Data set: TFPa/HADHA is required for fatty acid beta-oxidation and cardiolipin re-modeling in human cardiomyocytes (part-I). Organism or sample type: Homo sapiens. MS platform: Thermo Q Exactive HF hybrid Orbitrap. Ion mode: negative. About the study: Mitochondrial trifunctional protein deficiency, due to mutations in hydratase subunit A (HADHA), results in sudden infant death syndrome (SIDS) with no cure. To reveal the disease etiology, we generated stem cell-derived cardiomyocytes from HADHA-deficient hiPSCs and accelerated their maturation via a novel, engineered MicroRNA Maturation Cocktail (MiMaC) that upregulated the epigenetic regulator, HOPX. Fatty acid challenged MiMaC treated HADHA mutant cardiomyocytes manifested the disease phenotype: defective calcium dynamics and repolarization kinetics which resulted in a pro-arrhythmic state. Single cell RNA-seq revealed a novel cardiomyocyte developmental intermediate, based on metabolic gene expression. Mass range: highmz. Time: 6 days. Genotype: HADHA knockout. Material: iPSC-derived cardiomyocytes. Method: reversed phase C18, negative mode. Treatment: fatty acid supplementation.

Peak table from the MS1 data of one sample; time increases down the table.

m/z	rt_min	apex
1544.9621	8.00	2.2e4
1499.9154	8.00	1.1e5
1525.8904	8.00	3.8e4
1521.8917	8.00	2.1e4
1535.8280	8.00	2.1e4
1475.8759	8.02	1.3e5
1557.8715	8.02	3.4e4
1527.8942	8.02	2.6e4
1533.8327	8.02	2.3e4
1489.9085	8.02	1.7e4
1500.9185	8.02	1.0e5
1439.8954	8.02	7.2e4
1480.9052	8.02	5.4e4
1582.9336	8.02	4.7e4
1396.1375	8.03	2.3e4
1581.9281	8.04	6.7e4
1485.9046	8.04	5.5e4
1567.9040	8.04	4.2e4
1634.9067	8.04	3.7e4
1543.9608	8.04	2.9e4
1492.0011	8.04	2.9e4
1396.7356	8.04	2.6e4
1433.8833	8.04	2.5e4
1482.9138	8.04	2.5e4
1638.8969	8.04	2.0e4
1659.9460	8.04	1.9e4
1401.9440	8.04	1.8e4
1665.9188	8.04	2.7e4
1653.9470	8.04	1.9e4
1563.8567	8.04	1.9e4
1713.9089	8.04	1.8e4
1536.9325	8.04	1.8e4
1522.9828	8.05	8.5e4
1553.9067	8.05	7.9e4
1560.8517	8.05	4.0e4
1651.9433	8.05	3.8e4
1630.9220	8.05	3.1e4
1635.8983	8.05	3.0e4
1684.9369	8.05	2.7e4
1590.9002	8.05	2.1e4
1692.9069	8.05	2.1e4
1633.9099	8.05	4.4e4
1605.9380	8.05	3.2e4
1535.9230	8.05	3.1e4
1644.9394	8.05	2.9e4
1394.9208	8.05	2.1e4
1650.9141	8.05	2.1e4
1577.9468	8.06	1.1e5
1675.9237	8.06	5.2e4
1516.9314	8.06	5.2e4
1597.9355	8.06	4.5e4
1661.9163	8.06	4.1e4
1641.8753	8.06	3.0e4
1573.9029	8.06	2.5e4
1683.9189	8.06	2.5e4
1359.6002	8.06	2.2e4
1628.8949	8.06	2.2e4
1687.8924	8.06	2.2e4
1711.9123	8.06	2.2e4
1578.9310	8.06	1.2e5
1551.9061	8.06	1.1e5
1508.9316	8.06	7.0e4
1588.8955	8.06	5.8e4
1611.9104	8.06	5.4e4
1510.9246	8.06	4.7e4
1669.9098	8.06	3.7e4
1423.7891	8.06	3.5e4
1658.9580	8.06	3.5e4
1400.9482	8.06	3.4e4
1663.9213	8.06	3.2e4
1625.9144	8.06	3.2e4
1562.8469	8.06	3.1e4
1540.8929	8.06	3.0e4
1643.9394	8.06	2.8e4
1605.8732	8.06	2.6e4
1604.9371	8.07	5.9e4
1557.9436	8.07	5.2e4
1279.9973	8.07	3.1e4
1690.9357	8.07	3.0e4
1706.9106	8.07	2.8e4
1502.9935	8.07	2.2e4
1541.9089	8.07	6.6e4
1676.9249	8.07	5.4e4
1471.7480	8.07	3.6e4
1379.9905	8.07	3.0e4
1479.9839	8.07	2.8e4
1436.8134	8.07	2.5e4
1569.9455	8.07	9.7e4
1579.9228	8.07	8.6e4
1587.8930	8.07	8.0e4
1523.8783	8.07	6.9e4
1586.8702	8.07	5.5e4
1483.9187	8.07	4.4e4
1652.9469	8.07	4.0e4
1615.8977	8.07	3.7e4
1572.9079	8.07	3.5e4
1466.4320	8.07	3.3e4
1655.8900	8.07	3.0e4
1649.9001	8.07	2.9e4
1601.9197	8.08	1.3e5
1593.9211	8.08	1.2e5
1515.9292	8.08	7.9e4
1583.8910	8.08	7.1e4
1422.2161	8.08	6.8e4
1509.9299	8.08	6.6e4
1561.9380	8.08	5.6e4
1559.8493	8.08	5.5e4
1537.8901	8.08	4.3e4
1624.9083	8.08	3.7e4
1689.9368	8.08	3.3e4
1543.8587	8.08	3.2e4
1626.8947	8.08	3.2e4
1632.9089	8.08	1.8e4
1441.4239	8.08	9.4e4
1421.6821	8.08	5.8e4
1670.9103	8.08	4.5e4
1657.9517	8.08	4.3e4
1665.8991	8.08	3.2e4
1563.9429	8.09	2.1e4
1533.9156	8.09	4.2e4
1683.9235	8.09	2.6e4
1616.9008	8.09	2.3e4
1517.8513	8.09	1.7e4
1623.9042	8.10	5.0e4
1524.8852	8.10	4.7e4
1625.8977	8.10	4.0e4
1392.9045	8.10	3.9e4
1564.8842	8.10	3.2e4
1631.9150	8.10	2.8e4
1429.9638	8.10	2.6e4
1610.9097	8.11	7.1e4
1454.9293	8.11	8.2e4
1455.4369	8.11	5.3e4
1574.9265	8.11	4.9e4
1637.9284	8.11	4.1e4
1384.9443	8.12	3.2e4
1454.4303	8.12	8.9e4
1573.9308	8.12	5.6e4
1407.9297	8.12	2.9e4
1621.9514	8.13	2.9e4
1523.9978	8.15	1.3e5
1382.9695	8.15	1.1e5
1563.8965	8.15	9.5e4
1605.9001	8.15	4.0e4
1450.7599	8.15	1.3e5
1447.6294	8.15	1.2e5
1383.9239	8.15	1.1e5
1477.9332	8.15	1.0e5
1470.4557	8.15	9.5e4
1459.4487	8.15	8.1e4
1476.4231	8.15	7.2e4
1390.8933	8.15	6.9e4
1636.9385	8.16	3.9e4
1524.9913	8.16	1.3e5
1565.8978	8.16	7.2e4
1530.8878	8.17	7.1e4
1384.9453	8.17	5.5e4
1620.9334	8.18	1.2e5
1448.3015	8.18	1.0e5
1763.2275	8.18	5.7e4
1566.8971	8.18	4.7e4
1567.9233	8.19	1.0e5
1629.9354	8.19	9.1e4
1564.9029	8.19	8.3e4
1596.9783	8.19	7.2e4
1606.9215	8.19	6.2e4
1459.9534	8.19	9.7e4
1469.4405	8.19	5.7e4
1404.9164	8.19	5.3e4
1441.9757	8.19	7.2e4
1509.9350	8.19	5.9e4
1384.9400	8.19	5.1e4
1605.8984	8.19	3.6e4
1619.9384	8.19	1.3e5
1531.9069	8.19	1.0e5
1613.9209	8.19	8.7e4
1609.9058	8.19	7.6e4
1568.9249	8.19	7.1e4
1621.9456	8.19	6.2e4
1570.8827	8.19	5.7e4
1649.9081	8.19	5.3e4
1523.8913	8.19	5.0e4
1652.9198	8.19	4.1e4
1595.9778	8.20	7.9e4
1597.9740	8.20	4.0e4
1589.9077	8.20	4.0e4
1603.8903	8.20	3.8e4
1560.9109	8.20	4.0e4
1574.9383	8.21	1.0e5
1569.8784	8.21	4.3e4
1585.8683	8.21	3.7e4
1701.9395	8.21	3.4e4
1715.9427	8.21	3.0e4
1604.9036	8.21	2.9e4
1696.9277	8.21	1.9e4
1544.8738	8.21	1.9e4
1610.9104	8.22	7.1e4
1369.9152	8.22	2.7e4
1702.9458	8.22	4.1e4
1630.9188	8.22	3.9e4
1586.8624	8.22	2.7e4
1515.9333	8.22	2.3e4
1543.8771	8.22	2.1e4
1587.8623	8.23	4.6e4
1412.9579	8.23	4.5e4
1650.9181	8.23	3.8e4
1704.9151	8.23	1.7e4
1431.9338	8.24	1.1e5
1635.9302	8.24	1.0e5
1520.9604	8.24	9.8e4
1611.8929	8.24	7.5e4
1535.9575	8.24	5.3e4
1657.9214	8.24	5.0e4
1631.9139	8.24	4.8e4
1656.9472	8.24	4.6e4
1480.4461	8.24	4.1e4
1489.9718	8.24	4.0e4
1615.8996	8.24	3.8e4
1723.9162	8.24	2.6e4
1320.9016	8.24	2.3e4
1738.9138	8.24	2.2e4
1370.9188	8.24	2.1e4
1716.9559	8.24	2.0e4
1463.9546	8.24	1.7e4
1660.9775	8.24	1.3e5
1576.9122	8.24	5.3e4
1721.9280	8.24	3.0e4
1695.9011	8.24	2.6e4
1682.9477	8.24	2.5e4
1564.9534	8.24	1.3e5
1474.2009	8.24	8.6e4
1651.9086	8.24	3.3e4
1693.8986	8.24	2.3e4
1699.8738	8.24	1.8e4
1384.9372	8.24	1.7e4
1559.9618	8.25	1.1e5
1636.9317	8.25	1.0e5
1511.9361	8.25	9.8e4
1645.9530	8.25	8.6e4
1600.9520	8.25	7.7e4
1653.9538	8.25	7.7e4
1594.9407	8.25	5.0e4
1663.9488	8.25	4.2e4
1641.9244	8.25	3.7e4
1658.9192	8.25	3.5e4
1417.9123	8.25	3.5e4
1591.9246	8.25	3.2e4
1713.9280	8.25	3.2e4
1319.9019	8.25	3.1e4
1566.9564	8.25	3.1e4
1678.9197	8.25	2.8e4
1493.4533	8.25	2.7e4
1733.9171	8.25	2.4e4
1697.8985	8.25	2.2e4
1763.9339	8.25	2.1e4
1729.9561	8.25	2.7e4
1519.9546	8.26	1.2e5
1582.9464	8.26	1.1e5
1557.9255	8.26	8.9e4
1512.9391	8.26	8.3e4
1637.9276	8.26	8.0e4
1490.9732	8.26	4.1e4
1597.8956	8.26	3.5e4
1514.9371	8.26	2.8e4
1494.9425	8.26	2.8e4
1694.8993	8.26	2.5e4
1617.9078	8.26	1.9e4
1677.9386	8.26	3.4e4
1744.9216	8.26	2.1e4
1697.8832	8.26	1.9e4
1345.9175	8.27	1.1e5
1565.9600	8.27	6.4e4
1736.9516	8.27	2.3e4
1496.7399	8.27	2.3e4
1685.9390	8.27	1.7e4
1593.9324	8.27	5.7e4
1675.9426	8.27	4.4e4
1722.9175	8.27	2.0e4
1698.8724	8.27	1.9e4
1563.9501	8.28	1.3e5
1659.9741	8.28	1.2e5
1599.9500	8.28	8.2e4
1575.9108	8.28	6.1e4
1513.9368	8.28	5.9e4
1638.9103	8.28	5.8e4
1647.9609	8.28	4.8e4
1596.8923	8.28	3.9e4
1622.9923	8.28	3.8e4
1347.9222	8.28	3.6e4
1681.9507	8.28	3.2e4
1603.9425	8.28	2.7e4
1679.9476	8.28	2.1e4
1696.8673	8.28	2.0e4
1729.9598	8.28	1.8e4
1624.9197	8.28	1.7e4
1638.8969	8.28	5.7e4
1615.9015	8.28	4.1e4
1705.9057	8.28	1.8e4
1585.9348	8.28	2.2e4
1602.9459	8.29	4.5e4
1676.9346	8.29	3.6e4
1474.3375	8.29	2.6e4
1280.0007	8.29	2.1e4
1604.9340	8.29	2.0e4
1487.3577	8.29	8.2e4
1470.3628	8.29	7.3e4
1662.9491	8.29	5.2e4
1491.3515	8.29	3.2e4
1465.3334	8.29	2.8e4
1515.9013	8.29	2.5e4
1718.9255	8.29	2.5e4
1525.9167	8.29	2.4e4
1480.9267	8.29	1.8e4
1598.9073	8.29	2.2e4
1625.9219	8.29	1.8e4
1374.9419	8.30	4.8e4
1720.9116	8.30	2.5e4
1701.9211	8.30	1.8e4
1469.3678	8.30	5.5e4
1459.3360	8.30	4.9e4
1540.9569	8.30	4.5e4
1542.9281	8.30	3.6e4
1516.9024	8.30	2.5e4
1667.9219	8.30	2.4e4
1609.9269	8.30	2.4e4
1394.9183	8.30	1.1e5
1488.3566	8.30	1.1e5
1461.3372	8.30	1.0e5
1346.9204	8.30	7.7e4
1486.3540	8.30	7.2e4
1494.0105	8.30	3.7e4
1633.9582	8.30	3.5e4
1367.8990	8.30	3.2e4
1526.9306	8.30	3.0e4
1656.9609	8.30	2.4e4
1742.9726	8.30	2.2e4
1696.8716	8.30	2.1e4
1492.3533	8.30	2.0e4
1501.8934	8.30	1.8e4
1649.9287	8.30	1.7e4
1455.9718	8.30	1.7e4
1393.9148	8.33	1.3e5
1268.8533	8.33	2.9e4
1295.8729	8.33	2.5e4
1560.8837	8.34	1.7e4
1477.8902	8.36	8.3e4
1583.9437	8.36	6.8e4
1545.9595	8.36	4.3e4
1294.8688	8.36	3.4e4
1585.9698	8.36	2.5e4
1601.9421	8.36	2.7e4
1671.9699	8.36	2.1e4
1598.9635	8.36	2.1e4
1684.9304	8.37	1.7e4
1667.9338	8.37	1.8e4
1584.9542	8.38	4.9e4
1482.9218	8.38	3.7e4
1630.9135	8.38	2.3e4
1625.9574	8.38	2.2e4
1486.9576	8.38	2.0e4
1479.8899	8.38	6.7e4
1483.9594	8.38	6.5e4
1441.9099	8.38	5.0e4
1646.9557	8.38	5.0e4
1474.2017	8.38	3.7e4
1544.9612	8.38	3.6e4
1560.9641	8.38	2.5e4
1617.9132	8.38	2.5e4
1397.7462	8.38	2.4e4
1634.9496	8.38	2.3e4
1680.9676	8.38	2.2e4
1398.1504	8.38	2.2e4
1675.9374	8.38	1.8e4
1368.9033	8.38	1.7e4
1693.9170	8.38	1.7e4
1606.9597	8.38	7.5e4
1661.9629	8.38	3.9e4
1464.9939	8.38	3.5e4
1664.9281	8.38	2.5e4
1589.9600	8.38	2.5e4
1686.9867	8.39	2.1e4
1669.9185	8.39	2.1e4
1682.9520	8.39	1.8e4
1677.9366	8.40	5.0e4
1604.9854	8.40	1.0e5
1595.9369	8.40	9.7e4
1572.9617	8.40	9.2e4
1478.9951	8.40	8.4e4
1564.9587	8.40	7.3e4
1660.9793	8.40	5.8e4
1663.9370	8.40	4.9e4
1338.3417	8.40	4.0e4
1608.9537	8.40	3.5e4
1666.9252	8.40	3.4e4
1561.8686	8.40	3.2e4
1547.8893	8.40	3.2e4
1671.9150	8.40	3.1e4
1590.9616	8.40	3.0e4
1468.4481	8.40	2.9e4
1681.9551	8.40	2.5e4
